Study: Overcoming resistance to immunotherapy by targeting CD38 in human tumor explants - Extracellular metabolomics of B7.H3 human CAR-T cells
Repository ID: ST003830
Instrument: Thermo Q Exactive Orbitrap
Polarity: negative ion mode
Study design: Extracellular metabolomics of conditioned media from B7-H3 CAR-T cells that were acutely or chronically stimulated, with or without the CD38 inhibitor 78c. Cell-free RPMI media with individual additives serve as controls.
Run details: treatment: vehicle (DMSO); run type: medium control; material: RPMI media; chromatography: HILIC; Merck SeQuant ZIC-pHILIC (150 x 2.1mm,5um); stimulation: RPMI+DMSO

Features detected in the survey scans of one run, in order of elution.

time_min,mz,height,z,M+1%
1.93,407.220,1.6e6,-,-
1.93,329.233,1.3e6,1,26
1.93,279.629,1.1e6,-,-
1.93,353.233,9.9e5,-,-
1.93,455.220,7.5e5,-,-
1.95,213.022,2.6e6,-,-
1.95,107.036,1.7e6,-,-
1.95,149.009,1.4e6,-,-
1.95,351.184,1.2e6,-,-
1.95,290.996,1.1e6,-,-
1.95,433.047,8.8e5,-,-
1.97,483.169,2.6e6,-,-
1.97,645.268,2.4e6,1,33
1.97,273.132,2.0e6,-,-
1.97,418.077,1.7e6,-,-
1.97,166.040,1.5e6,-,-
1.97,631.253,1.2e6,-,-
1.97,167.038,9.4e5,-,-
1.97,192.017,9.2e5,-,-
1.97,185.118,8.2e5,-,-
1.98,227.038,2.0e6,-,-
1.98,659.284,1.6e6,-,-
1.98,385.075,1.6e6,-,-
1.98,167.107,5.9e5,-,-
2.00,83.274,2.4e6,-,-
2.00,74.005,2.2e6,-,-
2.00,74.246,1.6e6,-,-
2.00,149.043,1.4e6,-,-
2.00,705.148,1.4e6,-,-
2.00,281.560,1.3e6,-,-
2.00,151.040,1.2e6,-,-
2.00,433.016,1.0e6,-,-
2.00,545.253,9.6e5,-,-
2.00,431.068,8.7e5,-,-
2.00,72.999,8.3e5,-,-
2.00,544.178,6.3e5,-,-
2.00,71.991,6.1e5,-,-
2.00,91.739,5.4e5,-,-
2.00,74.356,5.1e5,-,-
2.02,174.038,2.4e6,-,-
2.02,177.092,1.8e6,-,-
2.02,229.017,1.4e6,-,-
2.02,74.245,1.2e6,-,-
2.02,369.067,1.2e6,-,-
2.02,99.986,7.3e5,-,-
2.02,72.277,7.3e5,-,-
2.02,76.003,6.2e5,-,-
2.04,199.007,2.6e6,-,-
2.04,155.107,1.5e6,-,-
2.04,365.216,8.4e5,-,-
2.06,158.028,1.5e6,-,-
2.06,228.126,1.3e6,-,-
2.06,356.077,1.2e6,-,-
2.06,333.256,1.0e6,-,-
2.06,396.087,7.3e5,-,-
2.08,190.033,2.6e6,-,-
2.08,277.017,2.6e6,-,-
2.08,107.036,2.4e6,-,-
2.08,323.107,2.0e6,-,-
2.08,109.040,1.9e6,-,-
2.08,121.052,1.6e6,-,-
2.08,287.085,1.6e6,-,-
2.08,208.043,1.4e6,-,-
2.08,507.056,1.3e6,-,-
2.08,131.036,1.3e6,-,-
2.08,683.187,1.2e6,-,-
2.08,141.092,1.1e6,-,-
2.08,122.036,5.2e5,-,-
2.10,171.102,2.0e6,-,-
2.10,242.176,1.5e6,-,-
2.10,233.092,9.9e5,-,-
2.10,395.066,8.3e5,-,-
2.10,329.094,8.1e5,-,-
2.10,263.627,6.9e5,-,-
2.10,169.098,5.8e5,-,-
2.10,373.084,5.8e5,-,-
2.10,615.234,5.1e5,-,-
2.10,137.072,3.1e5,-,-
2.12,185.097,2.5e6,-,-
2.12,347.243,1.7e6,-,-
2.12,521.105,1.3e6,1,28
2.12,495.126,1.1e6,-,-
2.12,319.228,9.8e5,-,-
2.12,170.073,6.1e5,-,-
2.12,209.129,4.3e5,-,-
2.12,169.087,3.9e5,-,-
2.12,199.170,3.0e5,-,-
2.14,142.100,7.2e5,-,-
2.14,343.212,2.9e5,-,-
2.16,514.284,2.8e6,1,26
2.16,107.050,2.5e6,-,-
2.16,319.075,1.6e6,1,15
2.16,135.056,1.3e6,-,-
2.16,188.006,8.2e5,-,-
2.16,242.013,8.2e5,-,-
2.16,221.154,5.0e5,-,-
2.16,199.769,4.7e5,-,-
2.16,264.984,4.6e5,-,-
2.16,285.206,4.6e5,-,-
2.16,180.030,3.4e5,-,-
2.16,249.160,3.0e5,-,-
2.16,111.045,2.9e5,-,-
2.16,167.107,2.6e5,-,-
2.17,349.086,2.6e6,1,22
2.17,301.121,1.3e6,-,-
2.17,195.113,9.5e5,-,-
2.17,159.102,8.7e5,-,-
2.17,300.157,7.9e5,-,-
2.17,127.076,7.2e5,-,-
2.17,190.051,7.1e5,-,-
2.17,233.039,6.6e5,-,-
2.17,145.087,6.0e5,-,-
2.17,285.126,5.4e5,-,-
2.17,461.142,5.2e5,-,-
2.17,155.086,5.0e5,-,-
2.17,215.110,4.7e5,-,-
2.17,317.212,4.3e5,-,-
2.17,537.099,4.1e5,-,-
2.17,228.160,4.1e5,-,-
2.17,80.965,4.0e5,-,-
2.17,283.191,3.8e5,-,-
2.17,261.106,3.7e5,-,-
2.17,418.041,3.6e5,-,-
2.17,175.062,3.2e5,-,-
2.17,120.056,3.1e5,-,-
2.17,133.052,3.0e5,-,-
2.17,512.268,3.0e5,-,-
2.17,201.113,3.0e5,-,-
2.17,200.986,2.7e5,-,-
2.19,185.027,2.4e6,1,9
2.19,464.301,2.3e6,1,33
2.19,297.134,2.2e6,1,22
2.19,538.131,1.9e6,1,29
2.19,245.129,1.9e6,-,-
2.19,174.056,1.4e6,-,-
2.19,157.087,1.2e6,-,-
2.19,487.121,1.2e6,-,-
2.19,464.186,9.0e5,-,-
2.19,684.219,8.8e5,-,-
2.19,147.056,8.8e5,-,-
2.19,214.108,8.4e5,-,-
2.19,255.630,7.8e5,-,-
2.19,372.100,7.3e5,-,-
2.19,236.038,7.0e5,-,-
2.19,183.102,5.7e5,-,-
2.19,386.208,5.6e5,-,-
2.19,293.150,5.1e5,-,-
2.19,248.092,4.9e5,-,-
2.19,171.067,4.8e5,-,-
2.19,154.087,4.7e5,-,-
2.19,154.022,4.7e5,-,-
2.19,548.146,4.5e5,-,-
2.19,381.211,4.4e5,-,-
2.19,503.115,4.2e5,-,-
2.19,286.142,4.1e5,-,-
2.19,317.114,4.0e5,-,-
2.19,273.170,3.9e5,-,-
2.19,163.076,3.4e5,-,-
2.19,232.624,3.4e5,-,-
2.19,163.051,3.1e5,-,-
2.19,190.145,3.1e5,-,-
2.19,178.051,3.0e5,-,-
2.19,339.156,3.0e5,-,-
2.19,79.957,3.0e5,-,-
2.19,199.097,2.9e5,-,-
2.21,231.589,6.3e5,-,-
2.21,202.108,4.8e5,-,-
2.21,135.050,4.5e5,-,-
2.21,151.984,4.3e5,-,-
2.21,203.558,4.3e5,-,-
2.21,408.123,4.1e5,-,-
2.21,213.124,4.0e5,-,-
2.21,462.286,3.5e5,-,-
2.21,237.088,3.3e5,-,-
2.21,238.127,3.1e5,-,-
2.21,571.151,3.0e5,-,-
2.21,589.180,2.8e5,-,-
2.21,474.077,2.8e5,-,-
2.21,477.117,2.7e5,-,-
2.23,184.098,3.9e5,-,-
2.23,267.098,3.6e5,-,-
2.25,149.061,6.9e5,-,-
2.27,391.081,1.3e6,1,12
2.27,407.076,6.9e5,-,-
2.27,207.012,4.0e5,-,-
2.27,153.017,3.3e5,-,-
2.29,112.040,4.2e5,-,-
2.29,140.035,2.9e5,-,-
2.31,226.018,1.6e6,-,-
2.33,138.056,6.2e5,-,-
2.35,144.045,1.1e6,-,-
2.35,229.023,5.4e5,-,-
2.35,108.045,2.9e5,-,-
2.37,253.046,1.3e6,1,14
2.37,150.043,9.9e5,-,-
2.37,136.053,8.9e5,1,7
2.37,491.105,7.3e5,-,-
2.37,145.014,6.0e5,-,-
2.37,122.025,4.9e5,-,-
2.37,133.041,4.8e5,-,-
2.37,347.018,3.3e5,-,-
2.37,419.002,2.8e5,-,-
2.39,167.046,8.0e5,-,-
2.39,152.035,5.6e5,-,-
2.39,283.039,3.8e5,-,-
2.39,497.092,2.9e5,1,30
2.39,206.082,2.9e5,-,-
2.39,115.003,2.7e5,-,-
2.41,112.985,1.5e6,-,-
2.41,123.045,6.4e5,-,-
2.41,135.060,6.2e5,-,-
2.41,191.082,3.9e5,-,-
2.42,259.033,9.6e5,1,14
2.46,199.007,1.8e6,1,9
2.46,177.075,3.6e5,-,-
2.46,164.035,2.7e5,-,-
2.48,125.024,2.4e6,1,7
2.48,116.907,1.9e6,-,-
2.48,232.924,9.7e5,-,-
2.48,132.057,8.2e5,-,-
2.48,137.035,6.6e5,-,-
2.48,121.052,5.5e5,-,-
2.48,105.046,4.3e5,-,-
2.48,122.044,4.2e5,-,-
2.48,182.082,4.0e5,-,-
2.48,137.063,3.0e5,-,-
2.50,149.001,1.9e6,-,-
2.50,118.904,1.9e6,-,-
2.50,160.897,9.9e5,-,-
2.50,162.894,8.0e5,-,-
2.50,135.051,7.5e5,-,-
2.50,120.901,7.3e5,-,-
2.50,135.052,5.1e5,-,-
2.50,164.891,3.0e5,-,-
2.56,228.033,6.0e5,1,18
2.56,113.024,4.0e5,-,-
2.56,137.024,3.2e5,-,-
2.58,171.012,2.2e6,1,7
2.58,129.019,1.2e6,-,-
2.58,138.019,4.5e5,-,-
2.60,241.073,6.5e5,1,20
2.60,74.991,3.8e5,-,-
2.60,92.021,3.8e5,-,-
2.64,335.223,3.6e5,-,-
2.64,135.045,2.8e5,-,-
2.68,165.055,6.0e5,-,-
2.68,239.019,5.6e5,-,-
2.68,179.046,2.9e5,-,-
2.70,74.025,6.8e5,-,-
2.70,83.014,5.7e5,-,-
2.70,214.048,4.6e5,-,-
2.70,143.071,4.2e5,-,-
2.70,393.041,3.4e5,1,19
2.71,131.071,8.0e5,-,-
2.71,132.056,7.0e5,-,-
2.71,130.041,2.7e5,-,-
2.73,129.019,1.7e6,-,-
2.73,139.007,1.0e6,-,-
2.73,321.091,5.5e5,-,-
2.75,194.905,3.7e5,-,-
2.77,98.025,1.1e6,-,-
2.77,154.998,8.8e5,-,-
2.77,209.093,4.6e5,-,-
2.77,172.098,2.9e5,-,-
2.79,258.920,5.4e5,-,-
2.79,212.056,5.2e5,-,-
2.83,217.035,5.3e5,-,-
2.83,223.072,4.5e5,-,-
2.83,241.119,2.8e5,-,-
2.83,193.062,2.7e5,-,-
2.85,226.018,2.2e6,-,-
2.85,242.012,1.4e6,1,11
2.85,514.157,1.3e6,-,-
2.85,144.030,9.3e5,-,-
2.85,84.009,7.1e5,-,-
2.85,211.072,5.1e5,-,-
2.87,158.082,2.4e6,1,9
2.87,139.007,2.2e6,-,-
2.87,105.019,8.6e5,-,-
2.87,136.040,3.7e5,-,-
2.89,194.049,3.9e5,-,-
2.89,454.089,3.5e5,-,-
2.91,109.029,6.6e5,-,-
2.91,225.051,4.7e5,-,-
2.93,107.036,2.6e6,-,-
2.93,132.057,1.4e6,-,-
2.93,145.052,1.1e6,-,-
2.93,171.067,9.5e5,-,-
2.93,121.052,8.9e5,-,-
2.93,181.062,8.7e5,1,12
2.93,148.051,7.0e5,-,-
2.93,163.062,6.8e5,-,-
2.93,232.924,5.8e5,-,-
2.93,157.052,5.7e5,-,-
2.93,159.067,5.4e5,-,-
2.93,133.052,5.3e5,-,-
2.93,122.036,5.2e5,-,-
2.93,134.036,4.6e5,-,-
2.93,136.051,4.5e5,-,-
2.93,175.062,4.4e5,-,-
2.93,198.078,3.9e5,-,-
2.93,147.067,3.8e5,-,-
2.93,118.041,3.7e5,-,-
2.93,186.078,3.6e5,-,-
2.93,210.078,2.9e5,-,-
2.93,187.062,2.9e5,-,-
2.93,202.073,2.7e5,-,-
2.93,162.067,2.7e5,-,-
2.95,100.040,1.4e6,-,-
2.95,116.035,3.5e5,-,-
2.97,153.067,8.0e5,1,10
2.97,209.045,7.0e5,-,-
2.97,178.042,3.0e5,-,-
2.99,200.033,6.3e5,-,-
2.99,126.002,2.8e5,-,-
3.00,123.056,1.9e6,1,7
3.00,156.066,5.0e5,-,-
3.00,91.055,3.4e5,-,-
3.02,125.035,2.3e6,1,6
3.02,241.083,1.1e6,1,13
3.02,423.123,9.0e5,-,-
3.02,144.045,7.6e5,-,-
3.02,258.007,4.9e5,-,-
3.02,172.025,4.1e5,-,-
3.02,247.028,2.8e5,-,-
3.04,188.035,1.0e6,-,-
3.04,188.093,4.1e5,-,-
3.04,203.002,3.8e5,-,-
3.06,357.061,4.0e5,1,22
3.06,186.040,3.7e5,-,-
3.06,172.040,3.4e5,-,-
3.06,595.139,3.3e5,-,-
3.06,165.019,3.1e5,-,-
3.08,195.041,3.4e5,-,-
3.10,320.125,2.8e5,-,-
3.10,178.027,2.6e5,-,-
3.12,165.078,8.9e5,-,-
3.12,777.182,4.3e5,1,34
3.12,95.025,3.8e5,-,-
3.12,293.106,3.6e5,-,-
3.12,205.035,3.3e5,-,-
3.12,683.213,3.1e5,-,-
3.12,137.083,2.7e5,-,-
3.16,365.081,6.1e5,1,18
3.16,161.045,5.4e5,-,-
3.16,110.024,4.4e5,-,-
3.16,114.936,4.1e5,-,-
3.18,129.056,7.4e5,-,-
3.18,177.018,4.2e5,-,-
3.18,354.029,3.9e5,-,-
3.18,162.903,2.8e5,-,-
3.18,196.866,2.8e5,-,-
3.18,79.955,2.8e5,-,-
3.20,328.151,1.4e6,-,-
3.20,176.038,1.1e6,1,14
3.20,682.210,7.1e5,-,-
3.20,706.164,5.8e5,1,37
3.20,415.023,5.8e5,1,23
3.20,88.264,5.8e5,-,-
3.20,245.093,4.6e5,-,-
3.20,285.025,3.6e5,-,-
3.20,134.865,3.4e5,-,-
3.20,649.000,3.3e5,1,36
3.20,214.832,3.1e5,-,-
3.20,79.957,2.9e5,-,-
3.20,256.046,2.8e5,-,-
3.22,729.089,2.5e6,1,42
3.22,123.902,1.6e6,-,-
3.22,154.014,1.2e6,1,7
3.22,105.936,5.1e5,-,-
3.22,110.024,4.8e5,-,-
3.22,526.185,3.8e5,-,-
3.23,391.005,6.1e5,-,-
3.23,125.900,6.1e5,-,-
3.23,198.040,5.8e5,-,-
3.23,130.931,5.7e5,-,-
3.23,132.868,5.1e5,-,-
3.23,199.025,4.2e5,-,-
3.23,132.929,2.7e5,-,-
3.25,705.160,1.3e6,-,-
3.25,226.017,3.7e5,-,-
3.27,83.014,1.9e6,1,4
3.27,209.056,8.8e5,-,-
3.31,171.030,2.9e5,-,-
3.33,189.068,1.1e6,2,21
3.33,223.024,6.3e5,1,13
3.35,257.030,1.1e6,1,12
3.35,242.012,6.8e5,1,15
3.35,144.066,6.6e5,-,-
3.37,152.986,2.8e5,-,-
3.39,166.998,2.3e6,1,8
3.41,135.030,1.1e6,-,-
3.41,379.143,6.6e5,-,-
3.41,268.094,5.6e5,-,-
3.41,161.009,5.2e5,-,-
3.41,203.002,3.8e5,-,-
3.41,238.072,2.9e5,-,-
3.41,237.051,2.7e5,-,-
3.43,198.954,5.1e5,-,-
3.45,117.019,7.6e5,-,-
